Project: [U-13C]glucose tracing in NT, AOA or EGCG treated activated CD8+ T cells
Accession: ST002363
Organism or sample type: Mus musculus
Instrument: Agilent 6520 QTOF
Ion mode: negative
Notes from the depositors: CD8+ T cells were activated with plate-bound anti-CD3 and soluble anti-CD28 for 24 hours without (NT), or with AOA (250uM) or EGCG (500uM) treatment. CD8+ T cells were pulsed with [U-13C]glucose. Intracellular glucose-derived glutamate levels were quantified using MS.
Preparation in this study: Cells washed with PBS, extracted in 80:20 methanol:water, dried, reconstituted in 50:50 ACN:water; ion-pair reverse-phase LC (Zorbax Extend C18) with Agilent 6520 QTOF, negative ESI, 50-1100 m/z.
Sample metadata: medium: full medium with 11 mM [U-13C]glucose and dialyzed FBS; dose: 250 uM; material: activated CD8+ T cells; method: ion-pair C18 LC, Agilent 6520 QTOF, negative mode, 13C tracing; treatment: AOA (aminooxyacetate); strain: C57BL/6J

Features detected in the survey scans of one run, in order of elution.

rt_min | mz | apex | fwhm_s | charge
1.82 | 653.020 | 3.4e3 | 1 | -
1.82 | 723.020 | 3.3e3 | 1 | -
1.82 | 635.021 | 3.3e3 | 1 | -
1.82 | 691.025 | 3.3e3 | 2 | -
1.82 | 657.018 | 3.3e3 | 2 | -
1.82 | 583.019 | 3.3e3 | 2 | -
1.82 | 611.016 | 3.2e3 | 2 | -
1.82 | 585.017 | 3.2e3 | 2 | -
1.82 | 685.020 | 3.1e3 | 2 | -
1.82 | 651.023 | 3.1e3 | 1 | -
1.82 | 689.022 | 3.0e3 | 1 | -
1.82 | 675.024 | 2.9e3 | 2 | -
1.82 | 699.021 | 2.9e3 | 1 | -
1.82 | 687.026 | 2.9e3 | 1 | -
1.82 | 705.025 | 2.9e3 | 1 | -
1.82 | 707.017 | 2.9e3 | 1 | -
1.82 | 649.017 | 2.9e3 | 1 | -
1.82 | 703.019 | 2.9e3 | 2 | -
1.82 | 737.026 | 2.8e3 | 2 | -
1.82 | 727.020 | 2.8e3 | 1 | -
1.82 | 665.027 | 2.8e3 | 2 | -
1.82 | 647.016 | 2.8e3 | 1 | -
1.82 | 661.017 | 2.8e3 | 1 | -
1.82 | 681.011 | 2.8e3 | 1 | -
1.82 | 741.020 | 2.7e3 | 1 | -
1.82 | 683.022 | 2.7e3 | 1 | -
1.82 | 633.025 | 2.7e3 | 2 | -
1.82 | 667.023 | 2.6e3 | 1 | -
1.82 | 418.033 | 2.5e3 | 1 | -
1.82 | 719.027 | 2.5e3 | 2 | -
1.82 | 735.023 | 2.4e3 | 1 | -
1.82 | 142.993 | 2.4e3 | 2 | -
1.82 | 731.018 | 2.4e3 | 1 | -
1.82 | 721.023 | 2.4e3 | 2 | -
1.82 | 759.018 | 2.4e3 | 2 | -
1.82 | 697.021 | 2.4e3 | 2 | -
1.82 | 715.022 | 2.4e3 | 1 | -
1.82 | 755.024 | 2.4e3 | 1 | -
1.82 | 725.023 | 2.3e3 | 1 | -
1.82 | 701.023 | 2.3e3 | 2 | -
